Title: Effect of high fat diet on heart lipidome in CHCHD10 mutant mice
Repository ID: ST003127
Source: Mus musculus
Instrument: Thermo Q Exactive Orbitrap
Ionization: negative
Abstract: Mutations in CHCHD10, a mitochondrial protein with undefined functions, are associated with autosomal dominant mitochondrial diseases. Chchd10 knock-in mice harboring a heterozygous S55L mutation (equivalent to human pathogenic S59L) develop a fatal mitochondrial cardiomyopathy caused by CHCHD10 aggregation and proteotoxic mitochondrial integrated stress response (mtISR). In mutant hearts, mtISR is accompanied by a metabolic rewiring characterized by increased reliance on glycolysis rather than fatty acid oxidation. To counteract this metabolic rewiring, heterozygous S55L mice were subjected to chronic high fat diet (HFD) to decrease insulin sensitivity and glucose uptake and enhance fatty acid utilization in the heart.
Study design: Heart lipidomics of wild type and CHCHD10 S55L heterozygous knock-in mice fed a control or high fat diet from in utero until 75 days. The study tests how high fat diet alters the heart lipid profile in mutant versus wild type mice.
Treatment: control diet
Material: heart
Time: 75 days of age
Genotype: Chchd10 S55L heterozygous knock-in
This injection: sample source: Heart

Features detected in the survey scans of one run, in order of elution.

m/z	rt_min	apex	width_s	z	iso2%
922.513	19.46	2.8e5	12	1	-
1584.097	19.46	2.4e5	10	1	-
793.132	19.46	1.9e5	9	-	-
791.960	19.46	1.8e5	10	-	-
803.575	19.46	1.4e5	15	-	-
851.517	19.46	1.2e5	9	-	-
937.483	19.46	1.2e5	7	-	-
294.179	19.46	1.1e5	23	-	-
892.483	19.46	9.3e4	7	-	-
309.171	19.46	8.6e4	8	-	-
908.638	19.48	6.1e5	32	-	-
1538.106	19.48	4.4e5	12	1	36
877.531	19.48	3.3e5	13	1	-
979.637	19.48	1.8e5	9	1	-
1512.103	19.48	1.3e5	7	1	-
704.526	19.48	1.2e5	6	-	-
845.550	19.50	2.0e5	12	-	-
853.530	19.50	1.7e5	7	-	-
1281.843	19.50	1.4e5	8	1	-
769.486	19.50	1.4e5	5	-	-
664.309	19.50	1.1e5	9	-	-
221.154	19.50	1.0e5	9	-	-
898.512	19.50	1.0e5	6	-	-
265.148	19.50	8.1e4	9	-	-
1166.990	19.50	7.2e4	8	-	-
636.878	19.50	6.5e4	7	-	-
865.580	19.52	4.1e5	16	-	-
831.552	19.52	2.1e5	9	-	-
852.514	19.52	1.4e5	12	-	-
1317.802	19.52	6.9e4	6	-	-
1544.106	19.54	5.3e5	9	1	100
864.612	19.54	3.2e5	8	1	-
1525.100	19.54	9.0e4	6	-	-
1574.119	19.54	8.9e4	5	1	-
689.006	19.54	8.9e4	12	-	-
938.487	19.54	7.7e4	6	-	-
739.550	19.54	7.3e4	6	-	-
667.517	19.54	5.9e4	17	-	-
904.534	19.54	5.9e4	5	-	-
864.575	19.54	5.6e4	6	-	-
634.881	19.56	1.7e5	49	1	-
890.592	19.56	1.7e5	10	-	-
848.542	19.56	1.6e5	6	1	-
816.611	19.58	5.6e5	10	1	-
894.624	19.58	5.5e5	8	1	22
1520.105	19.58	3.6e5	7	1	55
1530.146	19.58	2.8e5	18	-	-
1494.090	19.58	2.3e5	7	1	56
736.570	19.58	1.4e5	10	-	-
1186.878	19.58	1.4e5	7	-	-
1186.599	19.58	1.3e5	5	-	-
602.891	19.58	1.2e5	14	-	-
1470.087	19.58	1.1e5	6	1	-
296.437	19.58	6.4e4	17	-	-
1502.096	19.60	5.7e5	6	1	43
813.540	19.60	3.4e5	6	1	-
1528.115	19.60	3.0e5	7	1	-
1452.079	19.60	2.8e5	6	1	59
746.571	19.60	2.7e5	3	-	-
797.569	19.60	1.4e5	7	-	-
1478.095	19.60	1.4e5	5	-	-
798.561	19.60	1.4e5	7	-	-
738.544	19.60	1.2e5	12	-	-
763.523	19.60	9.8e4	5	-	-
1542.084	19.60	7.6e4	6	-	-
874.577	19.62	5.3e5	8	1	-
1381.857	19.62	4.7e5	9	1	40
1512.136	19.62	3.9e5	5	1	-
1581.166	19.62	3.7e5	13	-	-
1554.144	19.62	2.5e5	15	-	-
1233.732	19.62	1.5e5	7	-	-
765.563	19.62	1.3e5	6	-	-
1014.710	19.62	1.1e5	5	-	-
1238.760	19.62	8.8e4	5	-	-
747.552	19.62	8.8e4	9	-	-
1488.138	19.63	5.4e5	9	1	48
1556.160	19.63	4.6e5	10	1	37
1214.760	19.63	2.8e5	21	-	-
1567.174	19.65	1.2e5	6	1	-
1531.148	19.67	3.1e5	12	1	-
903.606	19.67	2.5e5	14	-	-
1379.972	19.67	2.3e5	5	2	-
841.614	19.67	1.6e5	7	-	-
773.534	19.67	1.4e5	11	-	-
890.560	19.67	1.1e5	6	-	-
980.536	19.67	1.1e5	15	-	-
833.246	19.69	3.6e5	11	1	-
876.592	19.69	3.5e5	11	1	-
208.405	19.69	3.4e5	11	-	-
1037.588	19.69	1.6e5	11	-	-
986.671	19.69	1.6e5	9	-	-
208.280	19.69	1.5e5	8	-	-
1509.171	19.69	7.5e4	7	-	-
916.571	19.71	3.3e5	15	1	-
962.567	19.71	3.3e5	11	1	-
831.991	19.71	2.7e5	14	-	-
729.546	19.71	1.7e5	10	-	-
1393.485	19.71	1.3e5	7	-	-
208.656	19.71	5.3e4	13	-	-
884.576	19.73	1.8e5	13	-	-
973.688	19.73	1.7e5	14	1	-
988.696	19.73	1.7e5	6	-	-
946.584	19.73	1.4e5	11	-	-
652.514	19.73	5.8e4	7	-	-
909.641	19.75	4.6e5	15	1	-
793.599	19.75	4.0e5	10	-	-
676.529	19.75	3.2e5	8	1	-
1355.842	19.75	2.8e5	12	1	47
1572.936	19.75	1.4e5	7	-	-
1562.259	19.75	1.1e5	7	-	-
601.516	19.77	1.8e5	9	-	-
866.629	19.79	2.2e5	17	1	-
845.633	19.79	1.3e5	13	-	-
820.620	19.81	4.4e5	16	1	18
968.583	19.81	2.2e5	28	-	-
1544.167	19.81	1.4e5	8	-	-
890.563	19.81	1.3e5	8	-	-
625.516	19.81	7.0e4	24	-	-
1514.154	19.83	3.1e5	9	1	65
923.646	19.83	2.9e5	15	1	-
1553.202	19.83	2.7e5	9	1	49
795.635	19.83	2.5e5	8	-	-
1590.147	19.83	1.5e5	8	1	-
1573.939	19.83	1.1e5	10	-	-
878.535	19.83	9.9e4	6	-	-
924.527	19.83	9.2e4	8	-	-
907.630	19.83	8.2e4	14	-	-
1568.192	19.83	7.7e4	7	-	-
824.541	19.83	7.2e4	9	-	-
769.619	19.85	3.1e5	10	1	-
1522.122	19.85	2.6e5	5	1	-
886.558	19.85	1.9e5	12	1	-
1558.167	19.85	1.4e5	6	-	-
857.565	19.85	1.4e5	8	-	-
1527.182	19.85	9.2e4	8	-	-
879.597	19.85	7.7e4	22	-	-
1577.188	19.85	7.2e4	9	-	-
1579.217	19.86	1.6e5	7	1	-
1564.140	19.86	1.1e5	7	1	-
1537.207	19.86	1.1e5	5	-	-
930.546	19.86	1.1e5	10	-	-
847.571	19.86	9.3e4	5	-	-
1485.175	19.86	8.7e4	6	-	-
764.559	19.88	6.3e5	14	1	17
897.633	19.88	6.2e5	14	1	-
1237.763	19.88	5.8e5	20	1	25
842.629	19.88	3.9e5	12	1	-
866.591	19.88	3.4e5	12	1	-
819.615	19.88	2.5e5	13	-	-
1261.765	19.88	1.6e5	15	1	-
1233.733	19.88	1.4e5	15	1	-
1511.189	19.88	1.2e5	10	1	-
1173.735	19.88	9.1e4	12	1	-
831.553	19.88	8.6e4	9	-	-
852.528	19.88	7.7e4	8	-	-
747.517	19.88	5.5e4	13	-	-
836.543	19.90	4.8e5	13	1	-
535.521	19.90	2.0e5	10	1	-
879.548	19.90	1.8e5	10	-	-
844.606	19.90	1.7e5	19	-	-
1263.073	19.90	9.4e4	8	-	-
861.713	19.90	9.3e4	9	1	-
988.582	19.90	6.3e4	9	-	-
613.516	19.92	4.7e5	13	1	-
215.010	19.92	2.3e5	503	1	-
586.497	19.92	1.6e5	10	1	44
872.654	19.92	1.5e5	12	1	-
847.695	19.92	1.0e5	9	1	-
582.482	19.92	9.4e4	7	-	-
888.569	19.92	7.9e4	9	-	-
1279.826	19.94	5.5e5	10	1	39
848.595	19.94	4.6e5	14	-	-
695.504	19.94	4.0e5	10	1	-
798.601	19.94	1.8e5	16	1	-
722.606	19.94	1.6e5	10	1	-
858.536	19.94	1.6e5	17	1	-
869.647	19.94	1.5e5	8	-	-
681.522	19.94	1.2e5	6	-	-
628.553	19.94	1.2e5	17	1	-
914.619	19.94	1.1e5	13	-	-
1136.724	19.94	1.0e5	21	-	-
675.537	19.94	1.0e5	9	-	-
942.585	19.94	8.2e4	10	-	-
819.536	19.94	6.6e4	12	-	-
1305.083	19.94	6.4e4	7	-	-
581.892	19.94	6.1e4	6	-	-
1011.586	19.94	5.7e4	7	-	-
772.529	19.94	5.5e4	9	-	-
896.639	19.96	2.8e5	9	-	-
994.598	19.96	1.7e5	10	1	-
943.599	19.96	1.7e5	9	1	-
625.553	19.96	1.2e5	9	-	-
1331.819	19.96	1.2e5	8	1	-
853.531	19.96	1.1e5	10	1	-
898.582	19.96	1.1e5	15	-	-
965.620	19.96	8.6e4	9	-	-
934.619	19.96	8.2e4	6	1	-
631.524	19.96	6.7e4	8	-	-
873.598	19.96	5.1e4	7	-	-
722.551	19.98	1.2e5	10	-	-
